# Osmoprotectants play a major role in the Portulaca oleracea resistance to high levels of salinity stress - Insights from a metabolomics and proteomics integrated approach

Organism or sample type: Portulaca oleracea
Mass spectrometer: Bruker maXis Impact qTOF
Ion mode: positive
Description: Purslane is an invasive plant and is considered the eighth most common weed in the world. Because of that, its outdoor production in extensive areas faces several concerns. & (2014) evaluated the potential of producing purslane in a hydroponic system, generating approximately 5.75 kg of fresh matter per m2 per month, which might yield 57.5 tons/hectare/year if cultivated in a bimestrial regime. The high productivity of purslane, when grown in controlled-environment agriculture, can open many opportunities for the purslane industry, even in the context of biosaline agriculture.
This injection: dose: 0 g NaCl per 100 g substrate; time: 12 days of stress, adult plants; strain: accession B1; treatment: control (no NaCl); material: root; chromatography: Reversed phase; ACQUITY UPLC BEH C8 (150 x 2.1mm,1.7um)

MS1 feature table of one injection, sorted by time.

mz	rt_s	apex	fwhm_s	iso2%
461.4	95	8.4e2	23	-
838.6	96	1.0e3	28	-
377.3	96	8.2e2	12	-
574.5	96	9.0e2	4	-
353.3	97	2.0e3	5	-
360.3	97	9.6e2	6	-
287.1	97	1.2e3	22	-
307.2	98	2.3e3	5	-
371.3	98	2.4e3	3	-
750.5	98	1.1e3	5	-
623.0	98	9.6e2	23	-
304.3	99	1.6e3	4	-
362.9	99	1.5e3	5	-
474.4	99	1.1e3	5	-
372.3	99	1.1e3	26	-
323.1	99	2.0e3	3	-
379.3	99	1.2e3	6	-
797.9	99	8.7e2	4	-
307.2	100	2.3e3	5	-
295.3	100	1.2e3	5	-
425.3	100	1.2e3	6	-
424.3	101	2.1e3	8	-
327.2	101	1.6e3	2	-
642.8	101	8.6e2	5	-
719.9	101	8.1e2	4	-
408.3	101	2.5e3	5	-
955.6	102	1.9e3	5	-
321.2	102	1.4e3	3	-
620.8	102	8.2e2	14	-
327.2	102	2.0e3	3	-
345.1	103	1.2e3	168	-
759.2	103	9.0e2	5	-
339.3	103	8.3e2	5	-
323.1	104	2.2e3	3	-
321.2	104	1.8e3	3	-
984.2	104	8.7e2	7	-
663.5	104	9.8e2	18	-
430.9	104	9.6e2	4	-
700.8	104	8.6e2	7	-
295.3	105	1.3e3	4	-
363.3	105	9.6e2	7	-
1223.0	106	9.4e2	34	-
955.2	106	8.7e2	7	-
359.3	106	8.3e2	12	-
489.8	107	2.2e3	2	-
1522.0	107	1.9e3	4	-
471.8	107	1.6e3	15	-
495.8	107	1.5e3	15	-
486.3	107	1.2e3	95	-
322.9	107	1.2e3	3	-
309.1	107	9.1e2	4	-
780.6	107	8.9e2	8	-
310.9	107	1.8e3	14	-
589.4	107	8.6e2	4	-
334.3	108	1.5e3	5	-
362.9	108	1.4e3	7	-
406.3	108	8.9e2	16	-
360.3	108	8.6e2	12	-
301.1	109	2.4e3	7	-
286.1	109	2.1e3	2	-
295.3	109	1.3e3	2	-
468.4	109	1.1e3	8	-
430.9	109	1.0e3	6	-
330.2	109	8.4e2	3	-
839.1	109	8.8e2	19	-
372.9	110	1.0e3	12	-
372.3	110	9.8e2	6	-
629.4	110	9.8e2	9	-
954.7	111	1.0e3	21	-
308.2	111	9.3e2	17	-
301.1	111	1.5e3	2	-
295.3	111	1.3e3	2	-
983.7	111	8.6e2	14	-
341.3	111	8.2e2	9	-
681.2	112	9.1e2	2	-
371.3	112	2.5e3	9	-
286.1	112	2.4e3	5	-
301.1	113	1.7e3	3	-
293.2	113	1.4e3	27	-
397.3	113	1.0e3	7	-
359.3	113	1.1e3	15	-
482.4	113	8.8e2	11	-
330.2	113	8.2e2	2	-
348.3	114	2.1e3	6	-
327.2	114	1.8e3	9	-
602.5	114	1.3e3	5	-
587.4	114	1.2e3	75	-
349.3	114	9.8e2	4	-
371.3	114	2.4e3	2	-
293.3	114	2.2e3	6	-
344.2	115	1.2e3	71	-
523.9	115	1.1e3	42	-
1522.0	115	1.0e3	22	-
372.9	115	9.7e2	7	-
432.3	115	9.3e2	7	-
926.2	115	8.6e2	12	-
984.2	115	8.4e2	5	-
377.3	116	8.8e2	17	-
295.3	116	1.5e3	6	-
286.1	117	1.9e3	5	-
301.1	117	1.9e3	7	-
362.9	117	1.2e3	9	-
509.8	117	9.4e2	2	-
780.6	117	8.4e2	8	-
323.1	117	2.3e3	7	-
319.3	117	2.0e3	5	-
407.3	117	1.0e3	6	-
604.8	117	1.1e3	29	-
358.3	118	2.4e3	5	-
984.2	118	9.4e2	9	-
1071.3	118	8.5e2	3	-
295.3	119	8.9e2	4	-
374.3	119	1.3e3	6	-
925.7	120	9.0e2	7	-
330.2	120	8.6e2	8	-
301.1	120	1.4e3	2	-
331.9	120	8.8e2	13	-
810.1	120	8.5e2	5	-
430.9	122	1.1e3	5	-
549.4	122	1.0e3	5	-
955.2	122	8.4e2	16	-
406.3	122	8.4e2	10	-
327.2	123	2.0e3	7	-
286.1	123	1.7e3	5	-
803.5	123	1.2e3	5	-
959.7	123	1.1e3	10	-
436.3	123	9.8e2	20	-
301.1	124	1.5e3	5	-
468.4	124	9.2e2	21	-
372.9	124	9.2e2	3	-
320.9	124	8.2e2	3	-
367.3	125	1.1e3	7	-
663.5	125	9.5e2	11	-
440.9	125	8.3e2	11	-
307.2	125	2.2e3	6	-
959.6	125	1.8e3	5	-
954.6	125	1.5e3	6	-
954.7	125	9.1e2	17	-
286.1	126	2.2e3	6	-
657.4	126	9.3e2	10	-
526.4	126	8.9e2	5	-
372.3	127	1.1e3	34	-
769.5	127	9.5e2	4	-
617.4	127	8.4e2	5	-
758.9	127	1.1e3	6	-
388.3	127	9.1e2	14	-
295.3	128	1.2e3	8	-
850.5	128	1.0e3	4	-
373.9	128	1.1e3	19	-
533.3	128	9.2e2	8	-
432.3	128	8.5e2	2	-
739.5	129	1.1e3	20	-
307.2	129	1.9e3	10	-
301.1	129	1.7e3	4	-
315.1	130	9.7e2	11	-
780.6	130	9.8e2	26	-
717.4	130	9.7e2	6	-
286.1	131	1.8e3	4	-
1210.8	131	1.4e3	6	-
495.8	131	1.0e3	8	-
506.9	131	8.3e2	4	-
471.8	132	1.9e3	4	-
327.2	132	1.7e3	16	-
301.1	132	1.6e3	4	-
593.3	132	1.1e3	6	-
695.5	132	9.4e2	7	-
313.3	132	9.2e2	7	-
838.6	132	8.8e2	31	-
317.2	132	9.0e2	4	-
810.1	132	9.0e2	6	-
334.3	132	8.5e2	4	-
308.2	133	8.9e2	6	-
329.2	133	8.9e2	6	-
313.3	133	1.6e3	2	-
752.0	133	8.3e2	5	-
908.7	134	9.3e2	5	-
295.3	134	9.3e2	6	-
307.2	134	2.4e3	13	-
806.7	134	1.0e3	6	-
925.7	134	9.2e2	9	-
461.4	135	1.0e3	27	-
338.6	135	9.3e2	5	-
301.1	135	1.7e3	2	-
400.3	135	1.2e3	7	-
338.7	135	1.2e3	4	-
338.8	135	1.1e3	3	-
315.2	135	8.5e2	8	-
906.7	136	2.2e3	7	-
482.4	136	1.2e3	79	-
681.5	136	1.1e3	39	-
750.6	136	2.3e3	6	-
341.3	136	1.6e3	10	-
739.5	136	1.0e3	13	-
296.3	137	1.3e3	6	-
516.5	137	9.4e2	4	-
430.9	137	8.5e2	15	-
301.1	137	2.1e3	10	-
294.9	138	2.4e3	2	-
424.9	138	1.2e3	102	-
897.1	138	1.1e3	9	-
